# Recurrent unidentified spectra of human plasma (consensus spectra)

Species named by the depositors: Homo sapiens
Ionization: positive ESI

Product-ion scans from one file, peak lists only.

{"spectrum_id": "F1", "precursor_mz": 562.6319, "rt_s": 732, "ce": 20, "masses": [72.081, 84.081, 129.102, 175.119, 178.230, 274.188, 275.190, 474.267, 475.270, 479.768, 493.250, 493.752, 500.246, 524.290, 529.303, 529.804, 557.284, 562.632], "heights": [2, 2, 9, 3, 1, 22, 3, 8, 2, 2, 3, 2, 2, 1, 7, 4, 1, 100]}

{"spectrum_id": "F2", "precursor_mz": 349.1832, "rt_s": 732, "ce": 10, "masses": [326.945, 349.183], "heights": [1, 100]}

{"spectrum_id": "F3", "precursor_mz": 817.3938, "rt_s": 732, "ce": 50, "masses": [56.046, 70.061, 84.041, 84.077, 86.093, 102.051, 110.068, 129.062, 129.099, 130.046, 136.072, 143.115, 147.073, 167.078, 171.110, 175.031, 187.068, 195.073, 197.125, 211.178, 213.084, 215.136, 227.136, 231.094, 241.079, 259.090], "heights": [4, 6, 62, 6, 100, 52, 4, 7, 6, 34, 9, 66, 17, 6, 17, 14, 5, 11, 6, 8, 10, 7, 7, 15, 23, 7]}

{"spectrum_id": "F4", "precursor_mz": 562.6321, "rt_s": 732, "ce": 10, "masses": [170.887, 274.187, 523.568, 557.155, 562.632], "heights": [1, 2, 1, 1, 100]}

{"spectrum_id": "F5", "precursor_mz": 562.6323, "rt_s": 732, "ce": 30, "masses": [72.081, 84.045, 84.081, 101.071, 102.055, 129.103, 130.106, 175.119, 195.113, 240.098, 255.109, 258.109, 274.188, 275.190, 403.230, 474.267, 475.270, 484.248, 493.251, 500.246, 501.250], "heights": [25, 6, 31, 6, 13, 100, 5, 17, 11, 6, 6, 6, 50, 5, 10, 43, 9, 4, 5, 14, 4]}

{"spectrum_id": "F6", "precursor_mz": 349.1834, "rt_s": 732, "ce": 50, "masses": [55.053, 56.963, 57.068, 62.980, 67.053, 70.063, 81.068, 84.958, 93.068, 102.969, 115.978, 120.079, 130.932, 131.973, 132.968, 132.981, 133.976, 148.943, 149.984, 174.899, 177.042, 182.925, 191.879, 192.910, 208.882, 210.921, 216.969, 226.893, 241.005, 242.985, 258.865, 259.016, 260.995, 276.875, 303.079, 349.183], "heights": [4, 22, 8, 6, 4, 5, 4, 20, 3, 6, 5, 4, 10, 13, 5, 7, 7, 11, 9, 3, 4, 4, 4, 13, 4, 9, 9, 10, 7, 4, 8, 14, 4, 6, 6, 100]}

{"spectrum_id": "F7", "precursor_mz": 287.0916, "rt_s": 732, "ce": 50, "masses": [55.054, 55.934, 56.965, 57.070, 70.065, 84.960, 85.028, 90.948, 91.054, 97.991, 102.970, 106.065, 116.002, 116.985, 120.981, 131.000, 131.974, 132.969, 133.975, 134.012, 134.982, 134.996, 146.996, 149.011, 149.985, 150.980, 151.985, 152.023, 158.996, 166.909, 176.938, 177.007, 180.888, 192.911, 208.883, 226.894], "heights": [6, 13, 100, 7, 6, 90, 14, 6, 6, 23, 22, 5, 51, 18, 15, 14, 12, 9, 19, 80, 13, 9, 6, 11, 8, 6, 6, 9, 10, 6, 6, 13, 8, 6, 6, 7]}

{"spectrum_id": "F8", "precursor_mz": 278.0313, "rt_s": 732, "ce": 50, "masses": [55.053, 55.933, 56.964, 57.069, 58.960, 67.053, 69.069, 79.053, 81.069, 84.959, 91.053, 93.069, 95.085, 100.990, 102.969, 105.069, 113.869, 116.001, 119.001, 119.961, 120.080, 120.980, 131.973, 134.012, 137.012, 149.023, 149.984, 163.027, 169.932, 180.887, 182.955, 185.927, 186.935, 203.938, 213.923, 226.893], "heights": [10, 88, 100, 10, 6, 12, 6, 10, 10, 46, 13, 10, 8, 6, 15, 6, 6, 9, 19, 7, 20, 9, 11, 15, 15, 7, 7, 15, 83, 6, 7, 9, 13, 38, 8, 7]}

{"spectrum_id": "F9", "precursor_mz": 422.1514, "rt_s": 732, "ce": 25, "masses": [57.070, 85.065, 175.034, 252.977, 270.888, 308.808, 336.804, 347.819, 352.798, 370.809, 374.184, 375.187, 398.802, 398.913, 422.151], "heights": [15, 8, 33, 4, 4, 5, 6, 4, 24, 15, 94, 15, 5, 4, 100]}

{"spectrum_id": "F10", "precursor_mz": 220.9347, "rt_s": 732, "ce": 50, "masses": [55.054, 55.934, 56.965, 57.070, 57.935, 67.054, 72.937, 79.054, 84.960, 90.948, 91.054, 97.991, 102.970, 105.070, 108.958, 114.972, 116.002, 120.981, 134.012, 169.065, 174.985, 175.028, 178.065, 194.097, 196.076, 198.001, 206.084], "heights": [14, 51, 100, 5, 4, 5, 7, 6, 36, 13, 7, 8, 10, 5, 6, 13, 17, 6, 27, 7, 43, 5, 22, 11, 94, 7, 5]}

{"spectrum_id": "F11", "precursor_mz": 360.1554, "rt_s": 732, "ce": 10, "masses": [74.060, 102.055, 249.123, 259.107, 341.305, 360.155], "heights": [1, 2, 1, 1, 2, 100]}

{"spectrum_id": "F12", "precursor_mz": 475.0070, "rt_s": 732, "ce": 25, "masses": [57.070, 70.065, 85.065, 86.096, 175.034, 176.037, 183.149, 233.948, 248.936, 249.943, 261.944, 304.963, 305.933, 320.936, 322.832, 322.935, 322.973, 323.944, 324.945, 338.948, 340.842, 340.944, 343.985, 345.990, 357.722, 358.225, 361.996, 363.962, 364.000, 398.748, 417.014, 435.026, 451.000, 452.002, 452.724, 453.000], "heights": [41, 18, 27, 14, 60, 10, 7, 27, 7, 8, 27, 42, 57, 7, 8, 14, 51, 100, 7, 11, 8, 69, 8, 30, 21, 8, 9, 10, 12, 11, 13, 54, 11, 9, 20, 21]}

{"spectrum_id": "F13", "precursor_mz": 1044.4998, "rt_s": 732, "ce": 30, "masses": [70.066, 110.072, 136.076, 141.103, 169.098, 178.134, 203.067, 223.156, 233.129, 243.134, 251.151, 261.124, 261.145, 304.177, 305.181, 322.188, 332.109, 332.160, 348.156, 419.193, 463.181, 495.173, 534.220, 564.231, 592.225, 663.263, 723.319, 794.358], "heights": [25, 49, 18, 10, 20, 5, 6, 37, 32, 7, 81, 25, 5, 100, 6, 32, 10, 9, 17, 4, 23, 4, 8, 6, 13, 5, 21, 5]}

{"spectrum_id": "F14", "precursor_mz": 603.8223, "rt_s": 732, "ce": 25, "masses": [57.070, 70.065, 84.045, 85.065, 86.096, 101.071, 129.102, 136.076, 137.079, 175.034, 226.155, 242.150, 249.160, 250.163, 277.155, 359.204, 370.246, 374.856, 383.193, 392.865, 405.213, 430.918, 465.894, 466.229, 471.897, 472.230, 481.278, 492.790, 498.303, 516.250, 530.531, 535.037, 593.308, 599.568, 599.820, 603.821], "heights": [8, 10, 9, 9, 28, 24, 36, 100, 9, 7, 19, 5, 93, 12, 25, 6, 12, 9, 5, 11, 7, 5, 6, 5, 13, 13, 7, 14, 5, 5, 8, 6, 8, 9, 7, 20]}

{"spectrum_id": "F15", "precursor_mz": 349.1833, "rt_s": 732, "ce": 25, "masses": [181.017, 199.028, 244.979, 262.990, 281.000, 286.006, 304.016, 349.183], "heights": [4, 8, 9, 49, 31, 5, 2, 100]}

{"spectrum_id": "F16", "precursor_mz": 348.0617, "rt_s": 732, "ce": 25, "masses": [57.070, 131.974, 132.982, 155.998, 159.969, 171.034, 172.029, 173.001, 177.980, 191.012, 217.040, 219.006, 254.889, 255.881, 280.814, 283.876, 293.843, 325.810], "heights": [5, 7, 11, 7, 17, 100, 10, 8, 22, 24, 5, 5, 5, 10, 4, 7, 5, 5]}

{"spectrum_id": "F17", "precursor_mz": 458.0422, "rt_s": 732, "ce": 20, "masses": [175.033, 304.962, 322.973, 389.049, 417.016, 435.026, 436.029], "heights": [16, 5, 7, 4, 21, 100, 10]}

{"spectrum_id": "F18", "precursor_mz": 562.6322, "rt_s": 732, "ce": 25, "masses": [72.081, 84.045, 84.081, 102.055, 129.102, 130.106, 175.119, 195.113, 212.139, 240.098, 258.109, 274.187, 275.191, 339.165, 403.230, 474.267, 475.270, 479.768, 480.271, 484.247, 485.273, 493.250, 493.752, 500.246, 529.303, 529.806, 557.281, 562.632], "heights": [20, 4, 19, 12, 100, 5, 17, 11, 4, 9, 4, 91, 12, 5, 11, 59, 11, 10, 6, 10, 4, 19, 8, 16, 15, 7, 9, 60]}

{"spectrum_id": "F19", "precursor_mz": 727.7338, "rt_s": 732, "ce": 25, "masses": [57.070, 70.065, 84.081, 85.065, 86.096, 101.107, 104.107, 129.102, 175.034, 200.949, 226.155, 227.159, 292.165, 420.961, 445.722, 446.224, 465.088, 533.306, 553.274, 558.294, 558.798, 559.296, 568.309, 581.836, 593.745, 645.883, 646.383, 646.886, 664.347, 684.701, 685.038, 721.727, 722.060, 722.394, 722.724, 727.734], "heights": [9, 2, 8, 6, 2, 2, 2, 24, 11, 2, 12, 2, 2, 2, 7, 5, 2, 3, 2, 6, 4, 2, 2, 2, 2, 9, 4, 2, 2, 4, 5, 3, 6, 3, 2, 100]}

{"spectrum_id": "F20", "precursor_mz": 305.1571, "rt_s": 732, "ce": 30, "masses": [175.034, 305.157], "heights": [2, 100]}

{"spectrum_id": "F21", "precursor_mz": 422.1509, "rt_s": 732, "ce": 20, "masses": [374.184, 375.187, 422.151], "heights": [21, 2, 100]}

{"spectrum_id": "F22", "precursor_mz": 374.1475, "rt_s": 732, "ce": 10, "masses": [332.958, 350.968, 374.147], "heights": [2, 2, 100]}

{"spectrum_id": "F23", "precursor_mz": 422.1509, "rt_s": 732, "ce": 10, "masses": [421.165, 422.151], "heights": [1, 100]}

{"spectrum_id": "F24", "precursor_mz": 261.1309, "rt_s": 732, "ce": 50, "masses": [55.054, 55.935, 56.965, 57.070, 67.054, 69.070, 70.065, 74.975, 79.054, 81.070, 82.065, 84.960, 91.054, 93.057, 93.070, 102.970, 105.070, 106.065, 120.081, 120.981, 121.017, 129.902, 130.933, 131.974, 133.017, 134.012, 135.008, 138.034, 147.913, 148.943, 149.985, 159.033, 165.923, 177.043, 183.934, 261.131], "heights": [8, 31, 100, 5, 7, 5, 4, 5, 7, 5, 6, 31, 10, 17, 7, 8, 6, 7, 10, 6, 5, 5, 7, 7, 6, 7, 9, 6, 6, 8, 8, 6, 11, 5, 5, 12]}

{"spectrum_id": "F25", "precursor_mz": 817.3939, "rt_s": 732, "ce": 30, "masses": [84.043, 86.095, 102.054, 130.049, 143.117, 147.076, 171.112, 175.033, 184.072, 187.070, 197.128, 213.086, 215.138, 225.123, 231.097, 239.175, 241.081, 243.133, 255.133, 259.092, 260.160, 282.144, 300.155, 352.113, 354.165, 366.165, 370.124, 372.176, 383.192, 384.176, 388.134, 401.202, 411.187, 429.197, 540.230, 558.240], "heights": [14, 93, 38, 23, 65, 100, 76, 19, 7, 14, 7, 8, 9, 8, 9, 8, 57, 34, 8, 84, 51, 9, 43, 13, 15, 12, 30, 16, 13, 8, 36, 9, 21, 23, 9, 9]}

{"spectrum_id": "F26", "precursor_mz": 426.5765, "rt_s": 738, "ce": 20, "masses": [70.065, 72.080, 110.071, 120.080, 129.102, 175.034, 226.155, 257.139, 267.149, 285.134, 295.144, 350.229, 350.730, 393.888, 394.222, 403.077, 414.192, 420.907, 423.763], "heights": [57, 9, 100, 42, 27, 4, 23, 14, 8, 28, 11, 55, 21, 36, 13, 14, 9, 5, 9]}

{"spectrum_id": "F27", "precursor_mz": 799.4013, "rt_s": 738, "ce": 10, "masses": [175.032, 358.197, 359.200, 584.292, 585.295, 655.376, 733.853, 799.401], "heights": [1, 12, 1, 6, 1, 3, 1, 100]}

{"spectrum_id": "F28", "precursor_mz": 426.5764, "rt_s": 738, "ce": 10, "masses": [403.076, 426.576], "heights": [1, 100]}

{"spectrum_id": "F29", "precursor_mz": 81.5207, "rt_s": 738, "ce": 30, "masses": [53.039, 56.965], "heights": [4, 100]}

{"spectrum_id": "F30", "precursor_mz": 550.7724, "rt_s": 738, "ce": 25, "masses": [70.064, 143.117, 155.080, 156.076, 175.033, 368.156, 388.682, 389.183, 465.719, 466.220, 466.722], "heights": [11, 7, 8, 5, 5, 6, 35, 12, 100, 45, 10]}

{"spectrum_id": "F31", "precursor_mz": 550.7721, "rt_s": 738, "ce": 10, "masses": [465.719, 466.220, 466.721, 486.103, 504.114, 550.772], "heights": [15, 6, 1, 1, 2, 100]}

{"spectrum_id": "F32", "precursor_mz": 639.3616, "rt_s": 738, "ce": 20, "masses": [110.070, 175.033, 257.139, 285.134, 286.137, 432.202, 570.831, 571.333, 579.271, 630.355, 639.361], "heights": [3, 2, 3, 12, 1, 2, 2, 1, 2, 1, 100]}

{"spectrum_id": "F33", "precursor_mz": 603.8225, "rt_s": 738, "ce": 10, "masses": [603.062, 603.532, 603.822, 604.072], "heights": [1, 1, 77, 100]}

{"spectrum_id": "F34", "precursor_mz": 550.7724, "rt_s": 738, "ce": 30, "masses": [70.063, 86.094, 110.069, 127.085, 143.116, 155.080, 156.075, 171.111, 175.033, 252.133, 339.072, 340.155, 368.155, 388.681, 389.183, 389.684, 417.193, 464.213, 465.719, 466.221, 466.722, 467.224, 504.114, 523.055], "heights": [48, 4, 5, 7, 16, 27, 17, 4, 15, 4, 4, 5, 22, 100, 34, 5, 4, 5, 58, 26, 5, 8, 7, 8]}

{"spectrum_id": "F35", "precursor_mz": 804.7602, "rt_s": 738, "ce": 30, "masses": [70.062, 84.041, 86.093, 101.068, 110.068, 129.099, 136.073, 175.031, 186.085, 226.152, 242.147, 249.157, 250.161, 255.142, 257.122, 277.152, 370.243, 383.191, 405.211, 481.275, 507.241, 516.247, 516.749, 533.271, 664.342, 706.708, 707.039, 707.336, 707.842, 708.344, 712.711, 713.045, 713.379, 774.450, 799.088, 804.760], "heights": [15, 19, 24, 71, 10, 61, 77, 52, 12, 37, 11, 100, 13, 15, 17, 37, 19, 11, 22, 15, 12, 24, 11, 11, 11, 12, 22, 57, 45, 12, 15, 18, 10, 12, 13, 60]}

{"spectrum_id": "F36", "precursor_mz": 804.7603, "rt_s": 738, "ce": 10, "masses": [175.031, 804.760], "heights": [1, 100]}

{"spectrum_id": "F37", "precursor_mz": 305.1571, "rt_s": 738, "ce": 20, "masses": [175.034, 305.157], "heights": [2, 100]}

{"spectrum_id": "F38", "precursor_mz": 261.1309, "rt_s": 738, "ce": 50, "masses": [55.933, 56.964, 79.053, 84.959, 91.053, 93.057, 93.069, 97.990, 102.969, 106.064, 111.891, 116.001, 120.080, 120.980, 121.017, 129.902, 130.932, 131.974, 132.981, 133.016, 134.012, 135.007, 143.881, 147.913, 148.943, 149.984, 152.022, 159.032, 165.923, 177.043, 182.926, 183.934, 193.918, 206.949, 216.969, 261.131], "heights": [13, 100, 5, 62, 6, 31, 5, 5, 11, 11, 10, 6, 4, 4, 6, 13, 8, 12, 4, 5, 11, 5, 6, 14, 7, 19, 6, 5, 22, 7, 4, 10, 6, 4, 5, 18]}

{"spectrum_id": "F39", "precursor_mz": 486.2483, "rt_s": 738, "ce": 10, "masses": [86.096, 132.102, 320.149, 341.169, 346.161, 355.167, 355.668, 356.169, 383.677, 435.902, 436.237, 459.248, 481.746, 481.995, 482.246, 486.248], "heights": [5, 10, 2, 6, 3, 23, 8, 1, 3, 8, 2, 2, 3, 2, 3, 100]}

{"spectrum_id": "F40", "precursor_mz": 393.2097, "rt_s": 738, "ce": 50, "masses": [56.963, 57.068, 62.980, 64.976, 67.053, 70.064, 72.079, 80.946, 81.068, 82.943, 84.958, 86.095, 102.969, 104.105, 109.100, 110.070, 120.079, 120.979, 132.986, 134.095, 135.002, 149.022, 150.025, 175.033, 175.907, 176.937, 192.910, 193.917, 204.932, 210.920, 226.893, 229.074, 254.855, 282.850, 322.253, 393.209], "heights": [5, 3, 1, 3, 2, 3, 2, 4, 1, 2, 11, 2, 3, 1, 1, 2, 1, 1, 1, 4, 1, 7, 3, 2, 4, 1, 5, 3, 1, 5, 2, 1, 2, 1, 5, 100]}
